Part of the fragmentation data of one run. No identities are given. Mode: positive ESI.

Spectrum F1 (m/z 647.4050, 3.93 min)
INTENSE | 215.129
MODERATE | 647.407, 133.087, 259.156, 303.177, 216.132, 629.370, 611.363
FAINT | 89.060, 630.374, 463.249, 189.113, 373.219

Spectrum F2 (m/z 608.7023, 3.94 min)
INTENSE | 133.087, 89.061, 177.113, 155.100, 221.141
MODERATE | 199.127, 265.161, 124.083, 146.095, 102.066, 168.110, 80.055, 232.133, 243.151, 87.042, 606.006, 178.114, 605.383

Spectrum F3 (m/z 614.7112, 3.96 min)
INTENSE | 133.088, 89.061, 177.112, 102.069, 221.142
MODERATE | 87.047, 199.127, 103.042, 124.082, 155.101, 144.077, 166.092, 190.123, 265.167, 146.095, 547.339, 175.100, 210.125

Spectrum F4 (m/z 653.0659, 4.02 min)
INTENSE | 133.088, 155.101, 243.152
MODERATE | 166.092, 177.113, 265.170, 124.081, 89.061, 221.131, 117.091, 168.105, 199.128, 309.191, 651.378, 210.124, 151.081, 102.072, 650.364

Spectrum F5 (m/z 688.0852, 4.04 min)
INTENSE | 133.088
MODERATE | 102.070, 680.399, 177.117, 210.118, 89.062, 254.141, 686.100, 87.046, 221.140, 287.184, 146.084, 131.076, 233.128, 397.197, 686.418, 271.819, 265.174

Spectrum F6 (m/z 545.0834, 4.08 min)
INTENSE | 89.061, 133.087, 199.133
MODERATE | 177.113, 80.056, 124.081, 221.139, 155.100, 87.045, 102.070, 542.352, 168.107, 134.090, 200.135
FAINT | 117.095, 146.097, 283.173, 507.316

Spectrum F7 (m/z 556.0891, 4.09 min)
INTENSE | 133.087, 89.061, 177.113
MODERATE | 146.095, 102.070, 155.100, 124.081, 168.108, 221.140, 199.129, 80.056, 87.045, 166.094
FAINT | 229.146, 190.122, 265.163, 137.064, 131.069

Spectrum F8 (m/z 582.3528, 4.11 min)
INTENSE | 133.088, 89.060, 177.113
MODERATE | 199.128, 221.141, 102.070, 243.152, 210.118, 146.094, 166.091, 80.056, 124.082, 155.102, 265.169, 144.078, 168.108, 232.128, 87.045

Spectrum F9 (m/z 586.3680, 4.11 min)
INTENSE | 133.087, 89.061, 199.133, 177.113
MODERATE | 124.082, 102.068, 144.078, 210.119, 146.095, 221.141, 232.133, 168.106, 254.146, 188.102, 166.095, 87.045, 90.063, 219.113

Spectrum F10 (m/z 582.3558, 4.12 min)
INTENSE | 89.061, 133.087, 177.114, 102.069
MODERATE | 146.095, 199.129, 221.140, 188.104, 155.101, 210.116, 166.092, 87.045, 124.083, 243.154, 265.167, 254.138, 168.105, 393.208

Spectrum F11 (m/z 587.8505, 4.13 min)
INTENSE | 133.087, 89.061, 177.113, 199.133
MODERATE | 155.101, 221.139, 102.068, 124.080, 146.095, 87.045, 80.055, 254.148, 265.166, 188.106, 243.154, 90.064, 210.117
FAINT | 117.093

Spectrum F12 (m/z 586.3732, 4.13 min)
INTENSE | 133.087, 89.060, 199.133, 177.113
MODERATE | 102.069, 87.045, 155.100, 124.082, 586.380, 146.097, 188.103, 221.137, 80.056, 243.154, 168.109
FAINT | 144.079, 551.348, 117.091

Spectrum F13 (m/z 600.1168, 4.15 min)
INTENSE | 89.061, 133.087, 177.113
MODERATE | 102.069, 124.082, 199.127, 155.102, 221.140, 146.095, 168.109, 265.166, 243.153, 117.093, 87.046, 80.055, 131.073
FAINT | 212.139, 190.121

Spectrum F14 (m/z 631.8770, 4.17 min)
INTENSE | 133.087, 89.061, 177.113
MODERATE | 221.137, 199.130, 155.100, 124.083, 146.095, 102.070, 265.164, 188.105, 243.150, 117.093, 166.092, 210.119, 80.055, 144.077, 87.045

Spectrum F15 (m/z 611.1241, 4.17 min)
INTENSE | 133.087, 89.061, 177.112, 221.141
MODERATE | 146.095, 155.101, 124.082, 102.068, 87.045, 168.107, 199.127, 243.154, 175.099, 117.092
FAINT | 80.056, 166.090, 190.120, 212.134

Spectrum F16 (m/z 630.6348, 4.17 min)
INTENSE | 89.061, 133.087, 177.114
MODERATE | 124.081, 221.138, 199.130, 102.069, 155.100, 146.095, 243.152, 166.091, 168.108, 265.164, 87.044, 80.056, 210.117
FAINT | 144.079, 131.071

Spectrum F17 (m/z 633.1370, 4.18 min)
INTENSE | 133.087, 177.114, 89.061
MODERATE | 199.129, 124.082, 221.140, 155.101, 87.045, 243.155, 102.069, 168.108, 146.095, 265.165, 80.056
FAINT | 117.092, 190.122, 175.098, 630.404

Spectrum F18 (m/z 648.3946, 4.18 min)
INTENSE | 133.087, 89.061, 177.113
MODERATE | 221.140, 124.082, 243.154, 265.169, 155.100, 102.069, 87.046, 146.098, 199.126, 166.091, 80.055, 210.119, 168.108
FAINT | 134.090, 144.079

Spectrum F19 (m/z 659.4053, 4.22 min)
INTENSE | 133.087, 89.061, 177.113
MODERATE | 199.126, 102.069, 221.139, 87.045, 243.153, 124.082, 166.092, 80.055, 265.167, 168.107, 175.097, 117.092, 210.118, 146.094, 155.101

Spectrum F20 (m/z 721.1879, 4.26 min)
INTENSE | 133.087, 89.061, 177.113
MODERATE | 221.140, 124.082, 199.126, 243.153, 87.045, 155.100, 146.095, 265.165, 102.069, 168.108, 117.092
FAINT | 80.056, 131.071, 166.090, 309.192

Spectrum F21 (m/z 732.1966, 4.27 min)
INTENSE | 133.087, 177.114, 89.061, 221.140
MODERATE | 155.100, 199.127, 243.153, 124.082, 265.166, 146.095, 87.045, 102.069, 117.092, 168.109, 190.121, 80.055
FAINT | 309.192, 175.098

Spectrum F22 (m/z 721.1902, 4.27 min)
INTENSE | 133.087, 89.061, 177.114
MODERATE | 221.140, 124.082, 199.128, 155.101, 87.045, 146.096, 102.069, 265.165, 80.056, 243.154, 168.109
FAINT | 117.092, 131.072, 190.120, 175.098

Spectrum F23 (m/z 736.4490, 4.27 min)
INTENSE | 133.087, 89.061, 177.114
MODERATE | 221.141, 124.082, 87.045, 155.100, 199.127, 146.096, 243.154, 102.069, 265.166, 117.092
FAINT | 144.079, 188.106, 210.117, 232.132, 168.108

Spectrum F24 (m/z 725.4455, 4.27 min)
INTENSE | 133.087, 89.061, 177.113
MODERATE | 221.140, 199.128, 124.082, 146.095, 243.153, 102.069, 87.045, 117.091, 168.108, 80.055, 265.166, 155.100
FAINT | 134.089, 144.079, 188.105

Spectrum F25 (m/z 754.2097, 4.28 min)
INTENSE | 133.087, 89.061, 177.114
MODERATE | 221.141, 199.127, 124.082, 243.153, 146.095, 265.167, 155.101, 87.045, 102.069, 168.109, 117.093
FAINT | 190.122, 131.072, 175.098, 309.192

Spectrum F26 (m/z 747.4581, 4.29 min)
INTENSE | 133.087, 177.113, 89.061
MODERATE | 221.140, 199.127, 124.082, 243.153, 87.046, 155.101, 146.095, 102.068, 117.092, 265.166, 168.109, 190.123
FAINT | 144.079, 178.116, 80.056

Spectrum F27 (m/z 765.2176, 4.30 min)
INTENSE | 133.087, 89.061, 177.114, 221.140
MODERATE | 199.127, 243.153, 146.095, 265.167, 155.101, 87.045, 124.082, 168.109, 117.092, 102.069, 190.122
FAINT | 309.192, 80.056, 131.071

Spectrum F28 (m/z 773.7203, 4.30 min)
INTENSE | 133.087, 177.114, 89.061
MODERATE | 221.140, 124.082, 199.127, 243.153, 87.045, 265.167, 146.096, 155.101, 117.092, 102.069, 168.109, 190.122, 80.056
FAINT | 175.098, 166.093

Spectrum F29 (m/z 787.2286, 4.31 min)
INTENSE | 133.087, 89.061, 177.113
MODERATE | 221.139, 124.082, 243.153, 87.045, 265.166, 199.127, 146.095, 155.100, 102.069, 117.092, 168.108
FAINT | 190.122, 131.071, 175.097, 212.135

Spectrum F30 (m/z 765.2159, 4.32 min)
INTENSE | 133.087, 89.061, 177.114, 221.140
MODERATE | 146.095, 199.127, 124.082, 265.166, 168.109, 87.045, 155.101, 243.153, 117.092, 80.056, 175.097, 102.069, 190.122, 309.191

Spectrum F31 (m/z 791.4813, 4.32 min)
INTENSE | 133.087, 89.061, 177.113
MODERATE | 221.140, 199.128, 124.082, 87.045, 243.153, 265.166, 117.092, 146.095, 155.101, 102.068
FAINT | 134.090, 175.098, 166.093, 168.108, 190.122

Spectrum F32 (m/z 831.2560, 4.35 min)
INTENSE | 133.087, 89.061, 177.114
MODERATE | 221.140, 265.167, 124.082, 199.127, 87.045, 243.153, 117.093, 146.095, 155.101, 309.193, 175.099
FAINT | 168.108, 102.069, 190.122, 131.072

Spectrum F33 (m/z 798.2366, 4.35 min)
INTENSE | 133.087, 89.061, 177.113
MODERATE | 221.141, 265.167, 117.092, 124.082, 243.153, 199.128, 87.045, 155.101, 146.096, 102.069, 168.109
FAINT | 80.055, 190.122, 144.078, 287.182

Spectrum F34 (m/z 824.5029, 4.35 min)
INTENSE | 133.087, 89.061, 177.114
MODERATE | 221.140, 87.045, 146.095, 102.069, 124.082, 265.167, 199.127, 243.153, 155.100, 117.092, 168.108, 131.071
FAINT | 134.090, 175.096, 166.092

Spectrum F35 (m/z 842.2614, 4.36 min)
INTENSE | 133.087, 89.061, 177.113, 221.140
MODERATE | 265.166, 243.153, 199.127, 155.101, 87.045, 117.092, 124.082, 146.095, 168.109, 102.069, 175.097, 309.192
FAINT | 190.121, 131.072

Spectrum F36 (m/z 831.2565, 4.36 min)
INTENSE | 133.087, 89.061, 177.113
MODERATE | 221.139, 243.154, 265.167, 87.045, 199.128, 124.083, 146.095, 102.069, 155.100, 117.092, 309.193, 168.108
FAINT | 131.072, 80.056, 353.218

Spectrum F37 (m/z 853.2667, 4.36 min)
INTENSE | 133.087, 89.061, 177.114
MODERATE | 221.140, 117.092, 87.045, 124.082, 243.154, 199.127, 265.167, 146.096, 309.193
FAINT | 80.056, 102.069, 212.135, 190.121, 155.101, 850.510

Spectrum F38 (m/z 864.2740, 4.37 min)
INTENSE | 133.087, 177.113, 89.061, 221.140
MODERATE | 265.166, 243.154, 199.127, 87.045, 124.082, 155.101, 117.092, 146.095, 168.108, 309.193, 102.069, 131.072, 190.123, 175.097

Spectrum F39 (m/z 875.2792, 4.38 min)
INTENSE | 133.087, 89.061, 177.113
MODERATE | 221.140, 265.166, 124.082, 87.045, 243.153, 117.092, 146.095, 199.127, 168.108, 102.069, 155.101, 309.192
FAINT | 873.024, 131.072, 872.772

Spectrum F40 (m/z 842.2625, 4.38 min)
INTENSE | 133.087, 89.061, 177.113, 221.140
MODERATE | 199.127, 265.167, 243.154, 87.045, 124.082, 155.100, 131.071, 117.092, 146.096, 102.069, 168.108
FAINT | 309.194, 190.121, 175.097

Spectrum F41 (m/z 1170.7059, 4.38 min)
INTENSE | 133.087, 89.061, 177.114
MODERATE | 1170.708, 1169.061, 87.045, 1168.722, 1167.031, 221.140, 1167.373, 1166.697, 124.082, 175.099
FAINT | 131.071, 1167.704, 146.095, 117.092, 134.090

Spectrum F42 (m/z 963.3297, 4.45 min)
INTENSE | 133.087, 89.061, 177.113
MODERATE | 221.140, 961.074, 960.826, 265.164, 243.154, 87.045, 309.193, 961.816, 134.091, 102.068, 961.326, 124.082, 117.091, 960.080, 353.219

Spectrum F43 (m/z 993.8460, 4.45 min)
INTENSE | 133.087, 89.061, 177.113
MODERATE | 221.140, 993.838, 117.092, 265.169, 87.046, 131.070, 124.083, 146.096
FAINT | 102.069, 991.607, 134.090, 309.191, 199.129, 175.096, 991.868

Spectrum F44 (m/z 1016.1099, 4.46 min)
INTENSE | 133.087, 89.061, 177.113
MODERATE | 1016.112, 87.045, 221.140, 1014.365, 124.082, 265.166, 1013.633, 131.070, 117.092, 144.079
FAINT | 243.150, 353.220, 199.127, 1013.388, 175.097

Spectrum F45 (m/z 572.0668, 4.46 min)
INTENSE | 133.087, 89.061, 177.113, 124.082
MODERATE | 102.068, 146.095, 155.100, 80.056, 221.140, 87.045, 168.109, 199.127
FAINT | 190.123, 117.092, 243.153, 131.071, 265.165, 134.091

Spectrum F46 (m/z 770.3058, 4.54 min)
INTENSE | 133.087, 89.061, 177.114
MODERATE | 124.081, 87.046, 102.069, 146.095, 199.127, 221.138, 168.108, 117.092, 155.101, 265.167, 212.133
FAINT | 309.188, 178.121, 243.153, 144.080

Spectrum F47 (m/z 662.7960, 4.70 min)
INTENSE | 133.088, 89.061, 177.114, 102.069, 124.082
MODERATE | 155.100, 168.108, 146.095, 199.126, 221.140, 87.045, 265.160, 190.122, 243.154
FAINT | 178.116, 144.078, 90.067, 166.092

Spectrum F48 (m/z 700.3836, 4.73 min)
INTENSE | 89.061, 133.088, 177.112, 146.095, 124.082
MODERATE | 168.110, 87.045, 80.055, 102.067, 221.142, 117.093, 243.155, 210.118, 265.164, 320.190, 155.100, 199.131, 219.127

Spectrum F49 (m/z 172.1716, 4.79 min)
INTENSE | 172.169
MODERATE | 125.128, 154.969, 153.886, 134.010
FAINT | 149.936, 148.015, 146.068, 154.132

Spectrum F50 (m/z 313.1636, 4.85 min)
INTENSE | 313.164
MODERATE | 311.199, 311.155, 224.084
FAINT | 153.053, 282.075, 184.133, 209.118, 87.081, 93.066, 91.057, 130.079, 233.134, 154.061, 202.951, 123.101, 149.096, 179.143

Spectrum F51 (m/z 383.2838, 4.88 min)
INTENSE | 171.139
MODERATE | 172.142, 365.253

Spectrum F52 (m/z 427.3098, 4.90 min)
INTENSE | 171.139
MODERATE | 409.281, 172.143
FAINT | 410.282

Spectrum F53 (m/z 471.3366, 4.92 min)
INTENSE | 171.139
MODERATE | 453.308, 172.143
FAINT | 469.208, 454.309, 471.333, 133.086, 89.060

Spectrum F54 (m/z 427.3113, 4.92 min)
INTENSE | 171.139
MODERATE | 409.280, 172.142

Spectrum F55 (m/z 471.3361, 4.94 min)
INTENSE | 171.139
MODERATE | 453.307, 172.143
FAINT | 454.310, 471.336

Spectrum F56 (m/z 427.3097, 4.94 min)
INTENSE | 171.139
MODERATE | 172.143, 409.280
FAINT | 410.281

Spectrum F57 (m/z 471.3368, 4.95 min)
INTENSE | 171.139
MODERATE | 453.306, 172.143
FAINT | 454.308, 133.087, 471.336

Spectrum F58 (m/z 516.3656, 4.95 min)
INTENSE | 171.139
MODERATE | 514.359, 497.333, 172.143
FAINT | 498.335, 133.087, 89.060

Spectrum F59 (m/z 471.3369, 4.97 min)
INTENSE | 171.139
MODERATE | 453.309, 172.143
FAINT | 471.339, 133.088, 454.313, 89.061

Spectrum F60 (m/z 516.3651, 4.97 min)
INTENSE | 171.139
MODERATE | 514.359, 497.332, 172.142
FAINT | 133.087, 498.338, 89.061

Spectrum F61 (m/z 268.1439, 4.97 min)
INTENSE | 268.145
MODERATE | 171.138, 205.093, 233.072, 251.082, 189.044
FAINT | 163.027, 172.143, 139.060, 161.067, 152.055, 148.059, 196.085, 183.081, 225.902, 233.190, 119.004, 177.160

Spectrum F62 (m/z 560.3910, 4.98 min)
INTENSE | 171.139, 558.385
MODERATE | 541.360, 172.143
FAINT | 542.364, 133.087, 89.061, 560.392, 177.113

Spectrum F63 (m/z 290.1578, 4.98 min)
INTENSE | 290.158
MODERATE | 171.139, 207.056
FAINT | 161.066, 233.070, 139.056, 288.253, 172.144, 277.097, 204.082, 183.078, 227.101, 241.099, 174.075, 251.079, 160.855, 163.031, 82.073

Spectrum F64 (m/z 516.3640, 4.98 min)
INTENSE | 171.139
MODERATE | 514.359, 497.332
FAINT | 172.142, 133.087, 498.333, 89.060

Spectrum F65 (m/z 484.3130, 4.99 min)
INTENSE | 171.139
MODERATE | 172.143
FAINT | 159.120, 235.123, 363.173, 173.143

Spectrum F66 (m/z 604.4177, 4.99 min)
INTENSE | 171.139, 602.411
MODERATE | 585.385, 172.142
FAINT | 89.061, 133.087, 586.389, 177.113, 604.418

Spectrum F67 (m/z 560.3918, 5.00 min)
INTENSE | 171.139
MODERATE | 558.386, 541.358, 172.142
FAINT | 133.087, 89.061, 542.362

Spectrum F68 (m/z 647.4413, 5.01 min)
INTENSE | 171.139
MODERATE | 647.442, 629.413, 172.143
FAINT | 133.087, 630.414, 89.061, 177.113

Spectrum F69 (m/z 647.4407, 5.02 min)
INTENSE | 171.139
MODERATE | 647.441, 629.411, 172.143
FAINT | 630.415, 133.087, 89.060, 177.113

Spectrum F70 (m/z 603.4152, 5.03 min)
INTENSE | 171.139
MODERATE | 585.383, 603.413
FAINT | 172.142, 89.061, 586.389, 133.087

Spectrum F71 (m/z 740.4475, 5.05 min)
INTENSE | 740.448
FAINT | 172.144, 595.326, 171.140, 737.500

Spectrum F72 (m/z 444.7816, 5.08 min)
INTENSE | 171.140
MODERATE | 89.060, 133.087
FAINT | 172.142, 436.272, 210.115, 150.900, 318.117, 127.111, 283.160, 353.187, 135.119, 174.075, 233.103, 285.181, 430.115, 327.207, 91.055

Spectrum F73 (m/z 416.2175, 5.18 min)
INTENSE | 119.087
MODERATE | 120.090, 135.081
FAINT | 91.056, 391.149, 373.137

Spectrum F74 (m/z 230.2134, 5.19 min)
INTENSE | 230.211
MODERATE | 202.217, 212.204, 203.223
FAINT | 210.200, 213.185, 212.248, 83.091, 115.058, 224.927

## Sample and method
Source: Homo sapiens
MS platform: maXis
Study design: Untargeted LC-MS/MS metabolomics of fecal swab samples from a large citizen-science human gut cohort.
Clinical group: unhealthy (not otherwise specified)
Extract: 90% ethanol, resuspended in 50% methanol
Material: feces
Study: AmericanGut3K dataset
